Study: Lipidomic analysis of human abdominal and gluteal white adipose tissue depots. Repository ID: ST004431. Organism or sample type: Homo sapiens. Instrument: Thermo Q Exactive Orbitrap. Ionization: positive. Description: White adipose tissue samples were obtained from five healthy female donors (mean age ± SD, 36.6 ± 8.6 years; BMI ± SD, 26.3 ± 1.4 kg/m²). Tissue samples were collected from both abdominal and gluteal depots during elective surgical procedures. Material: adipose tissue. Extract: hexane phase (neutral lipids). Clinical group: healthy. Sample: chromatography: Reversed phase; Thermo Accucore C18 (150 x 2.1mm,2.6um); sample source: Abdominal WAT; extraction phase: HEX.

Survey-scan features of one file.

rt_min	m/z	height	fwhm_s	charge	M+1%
24.32	442.3704	1.3e5	29	-	-
24.32	626.2362	1.2e5	32	-	-
24.37	1067.0108	3.1e5	32	1	82
24.37	545.4615	1.6e5	374	-	-
24.41	898.7901	1.6e6	16	-	-
24.41	844.7406	1.6e5	262	-	-
24.41	784.7537	1.6e5	16	-	-
24.41	930.8864	1.3e5	21	-	-
24.45	1161.9985	4.6e5	29	1	80
24.45	283.2636	2.7e5	526	-	-
24.45	283.1752	1.8e5	53	-	-
24.45	651.8670	1.3e5	16	-	-
24.50	1157.0418	1.4e6	29	1	85
24.50	960.8160	1.2e6	13	1	67
24.50	960.7647	5.1e5	21	1	79
24.50	890.8180	4.4e5	115	1	66
24.50	1101.8293	3.6e5	21	1	82
24.50	1032.9542	3.5e5	24	1	87
24.50	1170.8168	2.0e5	11	-	-
24.50	728.5168	1.9e5	158	-	-
24.50	312.3265	1.9e5	512	-	-
24.54	1033.8383	1.5e6	16	1	64
24.54	821.7961	1.2e6	13	1	67
24.54	904.8712	8.2e5	16	1	56
24.54	661.6129	6.9e5	24	1	47
24.54	1023.8098	4.4e5	13	-	-
24.54	1105.0074	4.2e5	40	1	87
24.54	1050.8257	3.9e5	19	1	60
24.54	604.5384	2.7e5	16	-	-
24.54	408.3691	2.7e5	581	-	-
24.54	1109.9646	2.3e5	19	-	-
24.54	1017.9577	1.9e5	11	-	-
24.54	393.2901	1.7e5	101	-	-
24.54	760.2215	1.5e5	512	-	-
24.54	867.8203	1.2e5	32	-	-
24.54	253.2163	9.6e4	24	-	-
24.59	960.9774	1.0e6	21	1	71
24.59	1005.8830	5.8e5	13	-	-
24.59	1026.9396	2.4e5	24	1	80
24.59	1059.8544	2.2e5	13	-	-
24.59	552.5071	1.9e5	11	-	-
24.59	521.3820	1.2e5	19	-	-
24.63	970.9158	1.4e6	16	1	67
24.63	949.8560	5.4e5	37	1	74
24.63	921.8261	3.9e5	16	1	63
24.63	859.7550	3.8e5	16	1	60
24.63	975.8702	2.8e5	11	-	-
24.63	571.4617	1.5e5	496	-	-
24.63	553.4151	1.4e5	56	-	-
24.63	269.2476	1.4e5	19	-	-
24.63	811.7592	1.1e5	32	-	-
24.68	1135.9802	4.3e5	37	1	68
24.68	1017.8842	3.1e5	19	-	-
24.72	1131.0250	9.8e5	50	1	86
24.72	852.8396	9.1e5	16	1	63
24.72	556.4427	2.9e5	575	-	-
24.72	866.8115	2.2e5	38	-	-
24.72	489.3989	1.8e5	515	-	-
24.72	401.2180	1.4e5	489	-	-
24.72	870.7573	1.3e5	206	-	-
24.72	293.2113	1.2e5	32	-	-
24.76	1024.8161	5.4e5	29	1	51
24.76	1006.9398	4.6e5	16	1	66
24.76	1075.8071	4.5e5	19	1	75
24.76	946.9118	3.4e5	21	-	-
24.76	1143.7907	2.9e5	13	-	-
24.76	939.7359	2.6e5	16	-	-
24.76	850.8212	2.5e5	19	-	-
24.76	658.5108	2.0e5	565	-	-
24.76	884.8125	2.0e5	13	-	-
24.76	1133.7669	1.8e5	11	-	-
24.76	1145.0387	1.7e5	27	-	-
24.76	1092.8020	1.4e5	21	-	-
24.76	300.2020	1.3e5	11	-	-
24.81	934.8032	1.6e6	13	1	62
24.81	605.5512	7.4e5	16	1	41
24.81	934.7551	7.1e5	16	-	-
24.81	633.5817	6.7e5	16	1	46
24.81	997.7967	5.3e5	16	1	67
24.81	635.5975	5.1e5	16	1	43
24.81	1144.8089	2.4e5	11	-	-
24.81	838.7849	2.4e5	86	-	-
24.81	991.9386	2.2e5	13	-	-
24.81	1065.7749	2.1e5	11	-	-
24.81	527.4356	1.5e5	494	-	-
24.85	584.4741	2.3e5	562	-	-
24.85	493.1226	1.4e5	119	-	-
24.90	516.4269	9.8e5	586	1	33
24.90	312.3628	6.2e5	591	-	-
24.90	1038.9364	3.8e5	16	1	72
24.90	968.9057	2.2e5	21	-	-
24.90	308.2799	1.4e5	470	-	-
24.90	719.8554	1.2e5	24	-	-
24.94	895.8096	1.1e6	13	1	51
24.94	544.4582	4.0e5	573	-	-
24.94	1171.0537	2.2e5	24	1	88
24.94	770.8510	1.6e5	127	-	-
24.99	1019.8972	1.5e6	13	1	70
24.99	1002.9369	1.4e6	19	-	-
24.99	946.8744	9.1e5	22	1	67
24.99	995.8395	7.2e5	16	1	65
24.99	1040.9588	4.4e5	22	1	78
24.99	1185.0763	3.9e5	48	1	77
24.99	702.8645	2.7e5	164	-	-
24.99	619.6028	2.4e5	24	-	-
24.99	951.8304	2.2e5	13	1	86
24.99	385.1787	1.4e5	211	-	-
25.03	909.7884	8.5e5	260	1	51
25.03	1005.8832	7.6e5	16	1	68
25.03	1069.0265	5.7e5	19	1	87
25.03	371.1631	3.2e5	264	-	-
25.03	1091.0114	2.6e5	11	1	73
25.03	1190.0282	1.5e5	32	-	-
25.03	958.9205	1.4e5	19	-	-
25.03	889.8089	1.4e5	22	-	-
25.03	289.2741	1.3e5	457	-	-
25.03	452.2345	1.1e5	138	-	-
25.08	857.7951	2.4e5	13	-	-
25.08	299.2583	1.0e5	19	-	-
25.12	908.9409	5.3e5	14	1	64
25.12	579.5360	2.2e5	16	-	-
25.12	1145.0414	2.1e5	11	-	-
25.12	459.3024	1.2e5	19	-	-
25.17	607.5669	1.3e6	14	1	42
25.17	970.9163	8.7e5	16	1	72
25.17	1164.0125	3.3e5	32	1	88
25.17	971.7781	2.5e5	11	-	-
25.17	980.9216	2.4e5	11	-	-
25.17	1049.7950	1.9e5	14	1	81
25.17	288.9220	1.1e5	24	-	-
25.17	685.4942	9.6e4	24	-	-
25.21	1159.0578	8.3e5	27	1	81
25.21	1043.0123	8.1e5	16	1	78
25.21	864.8396	6.7e5	16	-	-
25.21	870.7980	1.6e5	13	-	-
25.21	313.3662	1.4e5	499	-	-
25.21	469.3937	1.2e5	457	-	-
25.21	429.2609	1.2e5	21	-	-
25.26	969.8259	4.8e5	19	1	76
25.26	684.2040	3.6e5	544	-	-
25.26	593.5862	3.3e5	16	-	-
25.26	1064.9945	3.1e5	13	1	84
25.26	875.8423	2.2e5	13	-	-
25.26	651.8672	1.4e5	119	-	-
25.30	685.2046	2.6e5	533	-	-
25.30	686.2025	1.9e5	515	-	-
25.30	536.1665	1.9e5	462	-	-
25.30	597.4408	1.2e5	68	-	-
25.35	920.8617	1.6e6	16	1	67
25.35	925.8168	3.5e5	16	-	-
25.35	343.1318	2.1e5	205	-	-
25.35	950.8602	2.0e5	19	-	-
25.35	935.8081	1.1e5	27	-	-
25.39	1061.8679	7.1e5	14	1	65
25.39	1133.0429	5.6e5	24	1	67
25.39	689.6451	3.0e5	19	-	-
25.39	1137.9954	2.1e5	22	1	77
25.39	604.5381	1.8e5	21	-	-
25.39	442.3704	1.3e5	374	-	-
25.39	592.5421	1.2e5	430	-	-
25.39	285.2425	1.0e5	24	-	-
25.44	1028.9559	4.3e5	19	1	79
25.44	932.9023	3.1e5	32	1	87
25.44	988.7907	2.2e5	14	-	-
25.44	267.1723	1.9e5	512	-	-
25.44	611.5452	1.2e5	494	-	-
25.44	319.2847	1.1e5	438	-	-
25.48	977.8871	8.8e5	13	1	74
25.48	1035.8677	3.0e5	11	-	-
25.48	998.9443	1.7e5	11	-	-
25.48	301.9007	1.1e5	435	-	-
25.48	772.5402	9.7e4	35	-	-
25.53	357.1474	4.0e5	256	-	-
25.53	333.3000	1.1e5	27	-	-
25.53	719.8558	9.7e4	73	-	-
25.57	927.8353	1.1e6	40	1	66
25.57	452.3953	3.2e5	578	-	-
25.57	540.4479	2.8e5	578	-	-
25.57	887.7865	1.9e5	16	-	-
25.57	769.7119	1.3e5	278	-	-
25.57	513.4200	1.2e5	451	-	-
25.57	943.8111	1.2e5	16	-	-
25.61	963.8128	4.0e5	16	-	-
25.61	963.8331	2.8e5	13	-	-
25.61	644.4951	1.6e5	483	-	-
25.61	912.8441	1.5e5	11	-	-
25.61	252.0505	1.2e5	427	-	-
25.61	253.1801	8.8e4	19	-	-
25.66	1035.8539	5.5e5	13	1	78
25.66	906.8867	4.9e5	16	1	64
25.66	925.8880	2.9e5	21	-	-
25.66	1052.8420	1.8e5	21	-	-
25.66	1034.9673	1.8e5	11	1	66
25.66	1025.8257	1.6e5	13	1	87
25.66	709.8255	1.1e5	114	-	-
25.70	929.8383	3.2e5	48	-	-
25.70	425.1349	1.7e5	176	-	-
25.70	793.7119	1.3e5	182	-	-
25.70	828.8110	1.3e5	92	-	-
25.70	328.3578	1.1e5	430	-	-
